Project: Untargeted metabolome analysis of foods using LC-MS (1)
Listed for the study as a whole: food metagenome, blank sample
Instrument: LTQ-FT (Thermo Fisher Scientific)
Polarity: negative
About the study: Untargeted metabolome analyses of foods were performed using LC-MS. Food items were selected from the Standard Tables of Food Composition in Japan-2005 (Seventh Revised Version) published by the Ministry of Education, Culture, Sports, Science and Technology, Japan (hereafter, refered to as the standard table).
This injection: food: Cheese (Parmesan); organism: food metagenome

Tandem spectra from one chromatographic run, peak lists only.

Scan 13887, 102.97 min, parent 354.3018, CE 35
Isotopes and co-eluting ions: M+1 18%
115.956 999

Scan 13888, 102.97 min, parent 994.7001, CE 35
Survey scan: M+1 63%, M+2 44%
959.689 999
958.847 592
960.707 200

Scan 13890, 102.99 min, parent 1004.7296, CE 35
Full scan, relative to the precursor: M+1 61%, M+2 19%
968.644 999
986.429 295
787.680 83
987.222 81
911.064 78
857.867 67
959.814 47
852.555 46
719.538 42

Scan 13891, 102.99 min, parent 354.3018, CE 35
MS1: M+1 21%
116.001 999

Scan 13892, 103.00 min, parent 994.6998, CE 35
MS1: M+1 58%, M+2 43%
958.608 999
959.614 264

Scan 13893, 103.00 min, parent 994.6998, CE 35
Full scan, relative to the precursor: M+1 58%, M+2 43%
959.641 999
958.782 479
960.683 206

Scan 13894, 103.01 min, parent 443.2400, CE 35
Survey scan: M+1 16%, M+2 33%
407.133 999
387.478 772
272.260 688
425.246 638
353.381 346
424.309 342
388.469 294
205.171 222
255.262 194
382.257 184

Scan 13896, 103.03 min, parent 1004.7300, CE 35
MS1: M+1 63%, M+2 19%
968.766 999
987.231 177
959.951 98
986.041 71
966.749 52

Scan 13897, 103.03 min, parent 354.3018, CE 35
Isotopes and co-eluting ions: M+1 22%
115.995 999
310.332 389

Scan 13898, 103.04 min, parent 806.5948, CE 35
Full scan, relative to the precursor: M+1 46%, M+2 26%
770.586 999
771.626 344

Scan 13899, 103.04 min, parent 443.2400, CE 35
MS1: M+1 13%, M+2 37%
407.314 999
387.330 642
425.399 500
399.260 478
272.283 401
353.192 191
389.375 158
424.414 135
293.016 130
337.274 106

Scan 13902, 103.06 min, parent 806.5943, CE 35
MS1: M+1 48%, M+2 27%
770.587 999
771.557 370

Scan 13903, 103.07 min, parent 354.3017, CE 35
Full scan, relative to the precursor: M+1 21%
115.954 999
310.378 310
116.964 46

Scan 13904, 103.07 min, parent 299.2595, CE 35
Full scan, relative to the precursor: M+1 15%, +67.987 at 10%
253.267 999
281.266 392
255.279 229
185.055 105
239.165 61
241.213 60
219.207 55

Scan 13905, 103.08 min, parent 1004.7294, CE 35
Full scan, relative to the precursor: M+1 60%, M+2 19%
968.624 999
970.700 615
988.581 229
895.945 208
762.804 179
822.027 173
888.037 161
986.020 136
960.725 125
978.818 74

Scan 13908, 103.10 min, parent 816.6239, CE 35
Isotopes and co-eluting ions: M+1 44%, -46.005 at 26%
778.444 999
780.159 449
798.135 375
780.951 307
758.737 263
787.732 257
782.855 145
798.752 131
756.948 130
754.651 112

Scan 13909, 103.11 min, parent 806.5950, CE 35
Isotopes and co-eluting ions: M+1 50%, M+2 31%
770.572 999
771.654 214

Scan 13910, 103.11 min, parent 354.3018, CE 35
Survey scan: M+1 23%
115.944 999
310.357 341
311.301 81
116.968 51

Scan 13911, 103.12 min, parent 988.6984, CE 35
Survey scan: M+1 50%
969.843 999
971.013 709
481.091 511
622.197 388
900.835 349
935.148 340
952.586 234
956.362 200
929.059 197
925.972 177

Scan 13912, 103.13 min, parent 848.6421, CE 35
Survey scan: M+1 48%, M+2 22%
812.568 999

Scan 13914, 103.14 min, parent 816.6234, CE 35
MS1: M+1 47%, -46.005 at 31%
798.857 999
772.720 420
780.694 419
635.171 323
778.457 216
762.499 204
756.813 200
773.985 164
578.565 163
653.160 159

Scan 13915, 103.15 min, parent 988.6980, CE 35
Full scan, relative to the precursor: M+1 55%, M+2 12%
855.257 999
885.772 997
611.607 837
844.019 783
969.807 718
970.881 606
949.165 572
808.673 519
960.743 505
772.133 501

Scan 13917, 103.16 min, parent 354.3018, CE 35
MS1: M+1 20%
115.951 999
310.350 359
311.375 80
117.030 40

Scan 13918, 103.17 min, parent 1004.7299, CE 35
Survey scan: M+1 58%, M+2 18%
968.690 999
970.678 472
987.853 259
946.081 215
947.828 123
534.765 96
806.644 79
693.755 73
952.623 65
966.125 60

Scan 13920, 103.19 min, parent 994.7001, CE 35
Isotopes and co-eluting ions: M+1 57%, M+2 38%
958.603 999

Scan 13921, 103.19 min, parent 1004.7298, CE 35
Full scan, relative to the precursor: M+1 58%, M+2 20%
969.621 999
961.112 138
985.948 120
987.340 109
927.619 93
988.160 83
744.399 68

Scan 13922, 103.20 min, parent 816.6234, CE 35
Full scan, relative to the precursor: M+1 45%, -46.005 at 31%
778.621 999
780.727 840
468.328 671
771.707 578
779.752 561
635.470 506
798.034 466
394.387 455
607.389 351
456.208 342

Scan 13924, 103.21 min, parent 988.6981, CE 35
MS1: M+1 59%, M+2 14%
970.063 999
969.397 562
902.299 426
884.764 367
929.612 340
654.526 324
485.496 301
776.859 280
802.076 274
971.003 240

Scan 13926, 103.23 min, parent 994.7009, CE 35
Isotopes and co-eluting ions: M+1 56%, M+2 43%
958.568 999

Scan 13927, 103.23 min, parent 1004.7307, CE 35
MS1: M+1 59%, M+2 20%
969.596 999
968.877 424
986.143 414
987.392 199
989.071 149
744.232 148
679.719 145
855.911 109
633.498 108
785.861 88

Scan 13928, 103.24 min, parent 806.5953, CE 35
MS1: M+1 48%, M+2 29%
771.572 999
770.587 313
772.643 133

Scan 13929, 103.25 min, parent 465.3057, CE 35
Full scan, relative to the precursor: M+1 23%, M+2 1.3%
447.347 999
448.407 520
449.443 245
446.673 205
421.390 115
450.470 89
279.295 77
392.278 62

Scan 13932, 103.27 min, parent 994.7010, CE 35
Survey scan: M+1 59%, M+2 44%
958.594 999

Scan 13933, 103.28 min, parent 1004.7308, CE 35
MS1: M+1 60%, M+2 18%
969.655 999
634.422 89
968.829 85
599.706 80
986.973 72
986.366 69
933.675 50
931.964 47
849.461 45
988.109 44

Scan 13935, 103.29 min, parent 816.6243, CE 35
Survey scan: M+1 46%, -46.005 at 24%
779.578 999
799.737 938
755.830 418
688.702 401
394.443 332
736.719 287
397.220 221
690.808 218
773.869 202
748.776 177

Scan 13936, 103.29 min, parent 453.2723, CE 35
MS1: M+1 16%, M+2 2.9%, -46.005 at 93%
407.378 999
384.375 99
435.476 50

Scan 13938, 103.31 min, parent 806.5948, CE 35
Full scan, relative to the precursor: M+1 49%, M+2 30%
770.539 999

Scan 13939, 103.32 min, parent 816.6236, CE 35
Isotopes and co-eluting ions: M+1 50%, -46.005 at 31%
781.142 999
799.905 946
759.626 531
773.990 391
394.330 324
716.577 303
779.488 303
459.351 292
798.700 288
757.700 245

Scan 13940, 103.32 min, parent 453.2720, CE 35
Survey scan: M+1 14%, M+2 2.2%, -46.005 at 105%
407.370 999
435.435 91
384.281 74
408.454 56

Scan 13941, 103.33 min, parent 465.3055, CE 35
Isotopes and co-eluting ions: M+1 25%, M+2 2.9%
447.375 999
448.337 387
449.370 281
446.339 115
450.384 57

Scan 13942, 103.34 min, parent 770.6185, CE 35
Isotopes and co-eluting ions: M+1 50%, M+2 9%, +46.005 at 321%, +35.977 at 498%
590.578 999
608.722 534
355.360 92
339.404 42

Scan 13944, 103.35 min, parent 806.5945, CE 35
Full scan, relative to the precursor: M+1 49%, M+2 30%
770.556 999
590.726 40

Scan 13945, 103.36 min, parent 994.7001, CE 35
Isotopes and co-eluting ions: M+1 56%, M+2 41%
958.613 999
959.604 330

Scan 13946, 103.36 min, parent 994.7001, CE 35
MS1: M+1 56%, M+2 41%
959.626 999
958.798 495
960.589 232

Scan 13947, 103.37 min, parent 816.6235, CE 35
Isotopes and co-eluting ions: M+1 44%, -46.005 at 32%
773.917 999
771.901 459
781.523 312
800.026 269
799.159 248
800.895 199
715.144 197
551.162 190
779.806 182
759.663 180

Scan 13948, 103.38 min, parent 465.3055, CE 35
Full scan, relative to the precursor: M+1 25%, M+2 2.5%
447.433 999
448.383 669
449.424 595
446.821 501
380.349 154
421.511 135
279.329 122
450.404 105
211.035 83
431.493 43

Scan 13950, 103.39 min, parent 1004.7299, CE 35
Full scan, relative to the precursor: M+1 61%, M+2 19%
968.681 999
986.492 228
926.885 68
788.465 43

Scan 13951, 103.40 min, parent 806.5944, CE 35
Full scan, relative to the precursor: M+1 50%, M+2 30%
770.542 999

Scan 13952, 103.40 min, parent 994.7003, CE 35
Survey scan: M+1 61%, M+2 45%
958.651 999
959.636 210

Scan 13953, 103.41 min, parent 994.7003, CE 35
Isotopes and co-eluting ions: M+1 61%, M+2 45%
959.619 999
958.675 379
960.698 227

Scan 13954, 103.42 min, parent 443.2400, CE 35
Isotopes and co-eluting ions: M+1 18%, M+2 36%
387.380 999
407.498 951
425.366 635
384.221 450
399.361 327
424.494 297
398.243 256
396.317 237
389.323 207
374.398 186

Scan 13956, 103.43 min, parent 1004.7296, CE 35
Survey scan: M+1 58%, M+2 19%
968.616 999
986.712 77
946.225 65
985.947 60
942.070 49
716.940 47

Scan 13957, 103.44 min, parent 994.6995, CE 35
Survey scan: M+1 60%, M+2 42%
958.675 999
959.718 262

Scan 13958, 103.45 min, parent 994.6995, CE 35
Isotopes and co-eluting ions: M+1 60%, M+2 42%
959.639 999
958.656 350
960.638 181

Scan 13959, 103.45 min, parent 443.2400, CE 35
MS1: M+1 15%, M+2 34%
425.239 999
387.400 555
407.381 421
399.421 320
382.446 318
353.251 283
374.201 194
335.097 146
299.310 138
369.408 129

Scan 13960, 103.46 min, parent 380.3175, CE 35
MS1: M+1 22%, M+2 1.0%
115.970 999

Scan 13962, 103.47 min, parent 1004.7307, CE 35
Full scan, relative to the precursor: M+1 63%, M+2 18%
968.601 999
986.427 113
943.907 103
778.903 71
883.055 47
899.127 46
914.539 43

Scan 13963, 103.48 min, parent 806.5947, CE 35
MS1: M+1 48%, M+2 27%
770.577 999
771.602 344

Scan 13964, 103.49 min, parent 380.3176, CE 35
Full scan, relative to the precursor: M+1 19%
115.949 999

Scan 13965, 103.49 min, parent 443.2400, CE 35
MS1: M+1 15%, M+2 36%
407.407 999
424.385 806
389.445 772
398.326 700
299.330 616
425.371 582
353.277 553
295.283 492
397.209 401
399.455 393

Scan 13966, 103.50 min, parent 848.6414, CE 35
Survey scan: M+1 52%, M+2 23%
812.628 999
813.575 395

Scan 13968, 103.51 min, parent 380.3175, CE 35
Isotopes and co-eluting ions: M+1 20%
115.994 999

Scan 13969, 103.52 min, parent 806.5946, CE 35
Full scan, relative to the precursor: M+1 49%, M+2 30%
770.597 999
771.560 283

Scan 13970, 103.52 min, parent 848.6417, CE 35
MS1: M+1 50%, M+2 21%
812.550 999
632.675 49

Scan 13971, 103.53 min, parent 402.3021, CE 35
163.992 999
146.924 234
266.333 137

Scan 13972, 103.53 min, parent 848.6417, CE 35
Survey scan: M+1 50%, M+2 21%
812.579 999
813.566 327

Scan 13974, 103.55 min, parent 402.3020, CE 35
164.018 999
147.007 195
254.288 189

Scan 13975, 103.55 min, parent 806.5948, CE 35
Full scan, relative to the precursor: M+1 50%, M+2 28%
770.604 999
771.656 350

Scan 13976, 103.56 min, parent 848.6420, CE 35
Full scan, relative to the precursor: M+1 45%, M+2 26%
812.624 999
632.733 45

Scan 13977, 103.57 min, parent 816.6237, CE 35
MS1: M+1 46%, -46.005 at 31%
772.891 999
731.670 855
780.611 852
797.943 719
754.000 715
654.786 685
799.258 615
678.672 429
560.208 389
689.694 363

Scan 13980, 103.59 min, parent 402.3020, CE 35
164.004 999
146.976 201
358.380 52

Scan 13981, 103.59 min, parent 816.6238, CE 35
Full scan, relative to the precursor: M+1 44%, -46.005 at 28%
773.146 999
780.464 877
727.529 806
491.555 709
758.241 703
798.125 568
775.603 551
788.094 514
371.679 492
394.459 490

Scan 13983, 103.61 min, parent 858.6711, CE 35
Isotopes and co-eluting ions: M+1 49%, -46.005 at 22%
822.552 999
613.992 352
841.151 347
840.146 260
798.451 174
812.077 170
814.646 165
815.287 154
533.528 151
604.316 140

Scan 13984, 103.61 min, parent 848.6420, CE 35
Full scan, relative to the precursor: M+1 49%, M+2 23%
813.596 999
812.652 418
814.696 175

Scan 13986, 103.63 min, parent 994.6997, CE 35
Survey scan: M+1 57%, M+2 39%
958.586 999

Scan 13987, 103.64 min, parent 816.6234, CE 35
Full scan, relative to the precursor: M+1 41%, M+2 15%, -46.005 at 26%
797.957 999
394.448 874
780.661 815
655.293 726
733.764 720
702.501 650
683.642 618
754.767 575
565.934 442
717.620 430

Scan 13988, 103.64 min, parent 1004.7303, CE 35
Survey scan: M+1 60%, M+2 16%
969.621 999
987.956 172
807.673 79
987.239 76
564.135 73
871.888 69
960.705 60
985.913 59
961.938 57
835.574 51

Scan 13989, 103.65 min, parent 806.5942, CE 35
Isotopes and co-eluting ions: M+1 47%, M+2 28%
771.569 999
770.589 575
772.586 212

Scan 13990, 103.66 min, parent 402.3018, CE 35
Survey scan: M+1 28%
164.025 999
146.973 220
254.278 171
266.243 122
165.061 82
358.352 46

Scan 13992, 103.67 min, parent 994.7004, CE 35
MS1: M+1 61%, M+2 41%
958.593 999

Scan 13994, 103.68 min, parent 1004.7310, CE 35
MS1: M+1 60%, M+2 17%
969.674 999
985.871 128
986.948 125
973.981 58
835.062 47
987.955 46

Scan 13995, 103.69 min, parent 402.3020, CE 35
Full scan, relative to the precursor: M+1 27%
164.014 999
146.945 211
254.283 155
266.285 119
165.021 112

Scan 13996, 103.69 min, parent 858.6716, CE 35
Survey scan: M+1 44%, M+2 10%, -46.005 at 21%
822.477 999
814.802 294
530.520 268
840.371 266
797.986 236
839.750 226
475.886 170
800.140 170
791.022 140
781.957 133

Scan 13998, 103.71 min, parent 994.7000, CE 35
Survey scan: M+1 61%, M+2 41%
958.596 999

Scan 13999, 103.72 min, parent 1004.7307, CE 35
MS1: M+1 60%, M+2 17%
969.681 999
968.824 257
987.886 188
569.706 103
962.345 102
951.355 78
931.101 73
987.046 66
890.039 58
659.647 54

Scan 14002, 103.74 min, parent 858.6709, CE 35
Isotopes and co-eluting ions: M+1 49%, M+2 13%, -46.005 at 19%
822.577 999
840.151 189
840.889 151
460.347 140
813.738 101
658.324 91
280.211 89
660.649 83
814.540 80
693.566 80

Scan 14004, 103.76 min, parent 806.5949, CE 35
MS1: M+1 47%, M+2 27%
770.539 999

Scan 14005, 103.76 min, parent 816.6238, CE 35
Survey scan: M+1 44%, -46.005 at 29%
779.532 999
799.775 730
755.979 542
798.865 353
759.771 348
489.851 348
749.547 335
787.049 324
655.063 321
780.686 313

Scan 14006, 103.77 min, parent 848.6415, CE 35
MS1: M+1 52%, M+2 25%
813.607 999
812.624 501
814.693 193

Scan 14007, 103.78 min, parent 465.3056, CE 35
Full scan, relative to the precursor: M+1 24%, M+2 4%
447.340 999
448.319 574
449.455 413
446.335 145
380.439 138
450.402 117
421.386 65
211.023 59

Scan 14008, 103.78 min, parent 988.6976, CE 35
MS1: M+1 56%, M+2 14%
970.308 999
969.656 626
944.377 417
733.760 352
928.734 314
504.502 253
950.006 244
929.365 213
942.354 207
710.658 206

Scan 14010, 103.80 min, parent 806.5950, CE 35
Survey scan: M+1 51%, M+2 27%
770.578 999

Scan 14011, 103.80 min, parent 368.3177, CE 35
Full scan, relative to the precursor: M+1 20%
129.954 999

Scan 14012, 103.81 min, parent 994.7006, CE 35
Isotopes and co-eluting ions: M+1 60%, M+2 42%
958.618 999
959.632 376

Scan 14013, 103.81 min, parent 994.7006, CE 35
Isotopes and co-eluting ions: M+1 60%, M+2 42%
959.601 999
958.672 408
960.701 225

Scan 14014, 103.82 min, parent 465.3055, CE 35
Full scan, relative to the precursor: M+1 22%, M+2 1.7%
447.360 999
448.297 666
449.400 440
380.405 185
450.328 107
421.515 60
407.327 55
211.081 41

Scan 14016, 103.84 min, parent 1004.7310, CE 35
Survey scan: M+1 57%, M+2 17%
968.573 999
957.135 59
986.914 52
388.445 49
888.311 43
806.435 42

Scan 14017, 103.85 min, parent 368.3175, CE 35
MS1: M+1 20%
129.992 999

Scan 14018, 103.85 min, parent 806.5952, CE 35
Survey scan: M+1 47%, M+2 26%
770.548 999

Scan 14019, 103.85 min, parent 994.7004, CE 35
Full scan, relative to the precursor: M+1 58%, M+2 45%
958.622 999
959.583 323
